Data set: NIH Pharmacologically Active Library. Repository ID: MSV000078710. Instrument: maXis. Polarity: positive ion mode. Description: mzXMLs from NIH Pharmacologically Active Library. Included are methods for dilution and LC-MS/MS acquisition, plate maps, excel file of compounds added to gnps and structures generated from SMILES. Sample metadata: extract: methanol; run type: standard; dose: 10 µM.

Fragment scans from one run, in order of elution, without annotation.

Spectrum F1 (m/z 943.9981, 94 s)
106.8847	10
130.9606	9
156.9035	15
245.9588	24
335.0054	11
386.4691	17
424.4671	10
425.8131	13
441.2029	21
442.4705	19
453.4902	21
470.5242	27
498.9954	7
501.7646	10
501.9563	17
565.9926	15
583.4312	11
613.0997	12
623.8999	14
654.6797	14
658.9695	13
672.7949	13
695.7695	14
702.6426	10
713.7439	12
721.5014	10
748.3210	11
823.0493	24
840.8104	13
860.6517	14
901.9907	11
902.9893	12
921.9691	11
923.0934	8
928.0464	9
943.9966	100

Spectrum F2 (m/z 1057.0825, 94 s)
114.0972	7
135.0023	19
136.0730	44
313.1774	8
327.2731	18
533.8802	15
599.8272	7
630.7242	10
635.9332	16
675.7252	8
835.9351	14
921.9449	13
922.0174	16
926.2647	5
929.3383	7
931.6757	9
939.4923	9
942.4166	5
943.9839	100
944.2322	6
944.8806	6
944.9993	41
945.0698	7
945.8351	6
945.9424	9
946.0739	22
946.5698	7
946.9413	9
947.4947	6
949.4500	4
950.7198	11
975.5558	8
977.9008	9
977.9630	7
998.2832	7

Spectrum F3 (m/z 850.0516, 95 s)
163.1421	20
263.9654	22
266.9259	20
277.2968	23
307.1974	18
317.9263	16
320.9062	14
368.1954	8
440.0164	15
452.3169	12
462.8795	18
471.9413	13
513.9777	19
516.0645	9
543.9617	26
563.9439	16
567.8550	15
606.7394	17
675.9909	32
677.0026	21
677.4698	10
682.0778	20
693.4929	21
694.0014	9
696.9669	20
707.5046	20
730.6397	16
775.1259	17
805.7321	12
807.9933	100
809.0058	68
809.9747	11
810.0257	16
812.8093	10
817.0251	16
850.0579	19

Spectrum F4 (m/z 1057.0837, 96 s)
114.0993	35
136.0738	99
136.1610	11
154.1609	21
172.0642	24
213.1214	35
234.8625	18
253.8907	17
369.9161	19
391.9387	31
541.5461	29
543.1174	21
553.1729	21
663.0428	12
675.9686	17
682.3015	22
687.9440	25
789.9523	19
858.3588	15
872.2164	11
922.0419	28
933.4690	11
942.7225	11
942.7653	17
944.0018	100
944.1495	17
944.5444	15
945.0090	54
945.9640	22
946.3436	12
949.9164	21
952.9737	10
1012.8688	18
1039.9165	24
1039.9935	16
1047.9675	11

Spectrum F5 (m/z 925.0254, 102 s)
453.9501	6
565.9663	6
677.9788	11
789.9921	13
922.0092	100
923.0095	37

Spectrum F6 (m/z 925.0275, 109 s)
565.9625	4
677.9769	9
789.9775	10
922.0085	100
923.0131	32
925.0226	4

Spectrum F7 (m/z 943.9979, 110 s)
348.9911	10
399.3335	10
424.4713	16
432.4841	4
433.9381	10
475.8233	12
480.4975	3
483.8845	8
497.2764	3
507.4964	4
508.0076	13
531.5055	15
590.6064	10
631.0492	11
665.3047	3
677.9622	10
695.7643	10
698.6705	9
766.3461	4
787.6492	13
877.9507	11
877.9920	8
878.1100	13
902.0167	11
903.0372	11
905.7067	9
928.9987	6
933.3351	3
938.4678	10
943.9918	100

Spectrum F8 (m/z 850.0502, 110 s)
117.9689	14
200.9941	13
234.9571	12
263.9622	13
315.0010	17
339.9449	18
341.8521	14
359.9474	14
359.9738	14
370.8775	15
370.9771	28
411.9600	14
451.9488	17
501.0071	16
505.8030	12
523.9615	12
530.8541	11
541.9120	23
543.9479	16
563.7694	13
563.9582	15
584.0612	19
589.3779	15
618.7604	15
619.1466	19
655.9620	14
661.7161	16
674.8047	13
675.9869	14
677.7497	12
692.6494	11
734.4860	19
807.9723	100
808.0087	78
808.8084	10
808.9847	56

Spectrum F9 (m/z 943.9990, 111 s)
306.8837	9
368.4554	19
377.4569	25
395.4732	8
398.7571	14
420.8951	12
430.1695	11
436.3338	24
529.1086	9
574.7816	21
585.0381	19
599.8762	14
665.6027	15
677.9831	12
678.6155	3
682.6031	9
688.5230	13
715.6491	5
722.7693	15
737.7208	14
751.7172	17
757.9891	4
762.7639	17
772.1480	10
879.0070	12
901.9733	15
921.9755	13
927.6589	14
943.9857	100

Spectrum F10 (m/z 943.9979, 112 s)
108.9045	10
133.9730	18
331.2641	15
389.9320	23
428.0547	13
442.4835	15
463.0085	25
465.7577	6
475.2682	19
480.9510	14
498.4759	10
498.9692	16
502.5010	11
515.5723	14
516.7886	14
564.5546	13
582.9078	9
600.2275	3
657.9947	7
674.2263	15
677.9783	10
690.7447	9
760.6714	15
773.9247	9
809.2960	10
870.7599	9
895.8395	15
902.0215	15
903.0260	13
921.9931	12
933.1534	10
943.9880	100

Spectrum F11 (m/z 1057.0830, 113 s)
114.1058	20
123.9443	19
136.0748	80
136.8681	5
137.0684	22
139.0444	11
222.9573	12
453.9485	19
460.8654	12
505.8750	11
644.7424	5
661.0154	16
734.8697	13
738.7378	9
766.9861	16
768.2267	11
789.9584	12
819.2518	22
873.7401	11
892.9586	17
929.4302	7
931.4579	11
944.0009	100
944.9525	20
944.9968	37
945.8239	5
946.0142	33
972.4759	8
973.9412	15
975.9484	21
1021.8967	10
1038.9034	11

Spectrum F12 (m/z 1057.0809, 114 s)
135.0023	33
136.0728	100
137.0753	25
140.9613	20
154.0818	12
225.0454	22
389.4644	29
423.0129	10
462.1094	20
527.7362	24
543.9807	21
617.8947	19
660.7696	12
721.7211	12
746.8632	11
752.4760	22
857.1526	11
861.1019	24
909.2685	15
923.0034	13
935.0327	16
940.5425	12
943.9847	97
944.9913	31
945.1075	16
945.9644	20
946.0317	22
953.0416	13
970.6517	11
977.9575	17
995.9648	19
996.0088	9
1014.4850	13
1034.0077	16
1037.8770	18
1048.9023	16

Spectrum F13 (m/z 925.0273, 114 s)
565.9655	4
677.9808	7
789.9866	14
790.9888	6
922.0107	100
923.0115	40

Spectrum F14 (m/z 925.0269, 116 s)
321.9300	8
565.9613	6
677.9725	13
789.9799	12
790.9924	5
922.0066	100
923.0118	50

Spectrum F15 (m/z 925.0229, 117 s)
453.9502	8
565.9559	6
677.9790	7
789.9938	11
922.0106	100
923.0145	36

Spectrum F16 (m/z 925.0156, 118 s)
321.9265	6
453.9445	4
565.9594	9
677.9724	14
678.9903	5
789.9878	14
922.0091	100
923.0109	33

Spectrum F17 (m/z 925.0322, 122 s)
341.9377	4
453.9551	5
565.9659	8
657.9770	4
677.9768	14
678.9778	4
789.9905	16
922.0110	100
923.0137	31

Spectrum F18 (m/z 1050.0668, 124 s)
114.1079	34
129.0499	100
133.9845	48
136.0751	40
463.4538	17
593.7645	48
680.0576	28
694.0070	29
741.5097	29
758.4770	29
789.9637	33
845.9550	38
854.9745	17
864.0245	36
881.8889	18
881.9965	38
882.1549	22
902.9718	29
918.5583	30
944.0221	38
1005.9072	21
1005.9538	38
1011.9382	25
1015.3092	28

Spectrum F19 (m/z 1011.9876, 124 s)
299.2527	10
472.9842	55
526.9866	96
613.9185	45
620.9310	63
624.7457	51
661.9109	78
706.6741	61
712.9841	65
714.7869	71
719.6799	49
723.4223	39
737.7046	24
880.8904	35
892.8630	82
943.9453	61
943.9881	100
945.0182	80
983.0490	45
991.0778	63
1008.9584	39
1009.9828	49

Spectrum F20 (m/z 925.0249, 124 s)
453.9529	5
565.9633	6
677.9727	9
789.9881	14
790.9937	5
922.0099	100
923.0124	27

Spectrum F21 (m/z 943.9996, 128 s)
107.9574	90
238.9337	37
241.2682	37
386.9781	100
407.6611	44
421.2709	31
424.4509	83
442.4833	100
446.8186	98
448.0563	58
451.4836	86
479.1200	60
498.4778	77
507.4831	79
507.9719	40
545.9412	62
549.4019	46
708.6383	48
710.4355	35
720.9619	44
781.8733	33
784.8033	63
799.7045	42
800.5151	63
830.4261	54
854.9396	17
901.9613	77
902.0091	79
902.1287	35
903.0555	46
917.2497	50
917.6174	42
925.9502	56
930.7227	29
935.4221	62

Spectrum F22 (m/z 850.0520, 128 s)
165.9351	21
175.9894	18
215.7649	18
234.9663	21
236.9443	20
266.9228	24
319.9380	15
320.9314	16
328.9496	23
330.8801	19
359.9475	14
361.9288	15
386.8607	18
411.9561	18
433.8553	20
442.3744	16
452.9608	20
523.9754	17
544.9372	14
545.9366	18
546.5739	20
558.7574	15
572.7793	14
592.0150	15
636.1092	23
675.9771	32
692.7230	19
695.9747	16
696.9620	15
740.7023	16
807.9934	100
809.0004	35
809.0747	24
809.1483	17
809.9501	33
809.9721	20

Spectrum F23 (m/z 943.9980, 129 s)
65.0008	9
166.0325	8
414.8945	20
500.4996	17
519.1257	14
574.9917	11
579.8363	12
602.5555	7
602.7167	9
641.8647	15
660.7286	12
668.5894	11
671.3042	14
685.7945	14
765.1679	18
783.4882	11
790.8870	14
837.0292	11
844.1267	8
852.0092	9
869.4445	14
881.9658	15
882.3678	9
888.7999	9
890.6343	14
893.8446	13
902.0070	10
902.0690	7
903.0018	11
910.7214	19
922.0155	12
927.2226	11
928.1440	9
929.1508	11
938.9073	8
943.9951	100

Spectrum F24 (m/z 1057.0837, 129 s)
48.0265	7
79.0900	18
104.9205	17
114.0994	14
119.8550	12
136.0717	35
138.0791	13
334.1501	11
422.8942	9
453.9398	8
633.3765	14
692.7336	7
703.9256	11
720.2194	11
739.9984	9
831.9927	9
868.9633	11
883.7103	13
897.9312	9
921.9696	11
938.5170	5
939.6393	9
943.7924	12
943.9838	100
944.2040	11
944.6303	9
944.9402	11
944.9886	21
946.1235	7
949.3218	11
958.5609	7
994.9726	12
995.9731	9

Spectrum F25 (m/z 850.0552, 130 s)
182.9642	20
277.9602	18
299.9330	14
301.3065	18
328.9804	17
359.9499	17
431.9506	17
464.8173	14
472.9322	11
502.8712	19
504.7116	19
518.9715	16
523.9572	23
543.0062	19
544.6307	12
563.9782	18
616.6930	12
655.9415	19
657.9842	20
675.9724	16
676.0412	22
676.9678	12
677.9003	18
693.9861	13
694.0333	13
695.9956	15
706.4360	14
793.1387	16
797.2413	18
807.9971	100
808.0079	80
808.9489	12
808.9918	19
809.0748	15
810.0035	15
821.7770	12

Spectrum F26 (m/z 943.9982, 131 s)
107.9657	13
217.2087	11
427.8282	13
452.0041	23
498.4980	18
517.9564	13
524.0575	11
532.8786	10
552.9157	9
579.7405	13
597.9281	13
637.1740	10
641.8245	14
643.5349	14
696.9885	14
740.9084	6
752.6671	10
767.0079	12
769.9100	12
789.9862	7
796.6908	8
800.1663	16
800.6561	6
825.5870	23
881.9955	12
895.7320	6
898.6173	13
901.9734	9
902.0297	13
904.5755	10
918.6308	10
922.5620	9
927.1500	13
931.8344	7
938.9379	4
943.9915	100

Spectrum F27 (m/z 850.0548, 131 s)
154.9998	26
276.6945	21
276.9690	30
317.9435	27
338.3580	12
411.9238	15
452.9482	24
460.9678	27
469.1311	13
471.9330	14
496.8108	19
500.5397	18
515.1835	12
523.9436	18
537.4136	25
543.9760	18
563.9352	19
564.9659	14
583.9604	15
635.9939	30
643.7722	20
648.7255	21
655.9744	19
656.1528	15
656.9841	13
675.9833	22
676.9679	20
693.0008	21
693.9810	16
708.6862	18
755.0552	15
761.0500	22
807.9931	100
808.9961	52
810.0262	12
850.0469	16

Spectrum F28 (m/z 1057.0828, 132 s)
114.0972	18
132.0996	17
135.9729	28
136.0333	17
136.0704	21
138.0556	19
207.8719	16
407.4560	19
543.4187	18
603.1757	21
635.7324	14
666.2495	12
696.7252	15
778.9261	9
782.7468	17
787.3362	9
789.9911	19
809.9520	17
822.0275	10
869.3680	29
879.9331	20
889.6599	19
897.9843	13
920.6641	13
931.0014	19
934.7825	11
941.8851	13
943.9963	100
944.1403	19
944.9644	14
945.0038	15
945.0518	18
946.0432	15
1011.8489	15
1025.9843	12
1039.9097	16

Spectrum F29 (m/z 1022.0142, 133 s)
411.8306	23
442.2695	35
476.8831	21
526.3194	67
588.6829	24
590.3306	5
654.8223	29
686.0025	20
705.0027	16
749.7209	34
780.0208	35
867.9128	14
882.9703	24
936.0182	50
943.9803	100
944.9905	46
945.0518	14
945.9697	21
952.7951	47
1009.0083	34

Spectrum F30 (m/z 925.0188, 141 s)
565.9602	4
677.9839	8
789.9868	12
922.0083	100
923.0112	30

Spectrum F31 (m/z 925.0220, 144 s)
565.9643	4
677.9786	12
678.9768	5
789.9901	14
791.0069	4
922.0100	100
923.0112	38

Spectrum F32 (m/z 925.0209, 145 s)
453.9441	6
565.9641	10
677.9707	8
789.9873	17
790.9872	5
922.0090	100
923.0113	35

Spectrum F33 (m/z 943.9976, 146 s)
205.9652	20
289.9323	30
318.9662	19
336.1138	21
392.8495	13
433.9216	18
451.5005	32
459.1832	19
465.8647	4
480.4757	22
481.8029	15
500.4816	18
505.6554	6
509.5655	14
544.8767	15
600.0614	18
604.8439	19
629.1068	16
770.2797	27
772.6014	15
790.0083	16
790.7133	20
815.5412	22
902.9238	11
911.2798	12
921.9875	8
929.4843	10
930.6375	10
933.2805	9
940.4201	13
943.9951	100

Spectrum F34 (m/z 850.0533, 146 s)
166.9570	15
231.7799	12
236.9657	7
245.9403	18
246.9118	15
248.9111	15
299.9398	10
339.9424	17
341.9073	9
349.9622	17
379.8774	15
451.9912	13
452.9226	13
471.9544	11
475.2505	14
480.0091	8
533.9127	6
563.9683	11
583.9698	11
589.7218	17
635.9686	18
656.9532	13
662.7661	7
672.8107	9
674.8824	12
675.9479	6
676.0211	14
693.9807	12
713.6750	10
804.5520	12
807.9913	100
808.2087	11
808.9988	35
809.4766	7
810.0090	8
813.0877	12

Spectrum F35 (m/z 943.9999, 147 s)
338.6581	10
364.7588	8
381.8700	10
424.4671	17
442.9270	17
451.9658	10
456.0241	10
498.4933	16
507.5905	6
508.0435	5
516.5122	19
525.9132	9
617.1376	11
621.8932	8
624.3376	4
645.8845	9
646.5928	8
650.7443	10
656.2289	9
657.9839	6
677.8119	17
681.9843	4
708.4579	12
739.7545	3
781.6505	8
789.9746	6
794.0073	7
824.5975	7
868.8046	6
872.0341	13
902.0154	17
907.7983	7
922.0417	9
931.6091	9
940.1148	10
943.9897	100

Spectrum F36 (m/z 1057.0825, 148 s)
57.0882	17
136.0496	12
136.0741	48
137.0776	16
139.0419	16
140.0718	10
154.0818	19
231.1016	18
342.9201	15
399.2937	10
407.8660	13
454.3977	11
614.8407	11
648.7454	20
678.4079	14
707.9548	13
725.6559	12
747.6136	11
767.7132	13
786.8395	10
787.2359	20
825.9926	12
837.5242	16
883.6567	11
885.9774	10
917.3700	11
943.7737	11
943.9919	100
944.9876	70
945.9609	19
985.0027	13
995.9498	11
1007.9351	10
1012.9827	13
1039.9677	12
1044.6262	18

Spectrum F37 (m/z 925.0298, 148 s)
319.9359	5
321.9258	7
454.9281	4
565.9678	9
657.9581	4
677.9742	14
789.9901	18
790.9853	5
922.0107	100
923.0118	44

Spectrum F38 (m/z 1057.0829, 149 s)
69.9288	11
136.0765	34
137.0776	10
285.1265	14
526.5479	9
689.4789	6
738.7480	7
830.2137	11
838.2559	12
867.5086	7
879.0009	9
883.0416	9
914.7737	12
921.9836	9
922.1627	9
924.2369	5
928.6895	6
943.3519	5
943.6025	11
943.8165	11
943.9934	100
944.0622	8
944.1712	11
944.9737	28
945.0222	14
945.8231	10
945.9767	10
948.0219	6
950.1372	4
993.9554	8

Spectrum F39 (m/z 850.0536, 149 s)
193.9964	10
235.0547	18
245.8340	12
248.9165	18
256.1855	7
317.9362	11
319.9315	23
328.9712	14
364.0940	7
391.9111	10
414.8493	14
440.0040	14
440.0332	9
451.9404	19
460.9932	17
480.9862	11
482.7950	15
522.9644	23
523.9479	13
558.7667	14
563.9916	14
585.7844	9
655.9332	11
655.9791	10
656.9837	16
675.9841	19
676.0347	10
678.9731	15
750.7351	15
785.5505	11
804.6649	6
808.0043	100
808.0841	14
808.9500	7
809.0021	37
850.0464	12

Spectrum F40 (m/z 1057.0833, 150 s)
105.9833	19
107.9615	12
114.0993	19
135.0000	13
136.0762	67
137.0681	13
138.0814	18
442.8893	17
469.9286	18
486.8047	8
498.4666	15
677.9569	8
741.6069	8
747.0695	7
758.0382	10
770.5999	8
800.6219	12
827.4060	13
845.7635	15
858.0263	14
872.0340	13
921.9993	15
922.1746	16
940.5847	11
942.7223	9
943.5718	18
943.9904	100
944.9994	48
945.0594	15
945.9513	13
946.0189	16
949.5666	10
992.8387	11
1019.9689	8
1037.9148	14
1038.2034	17
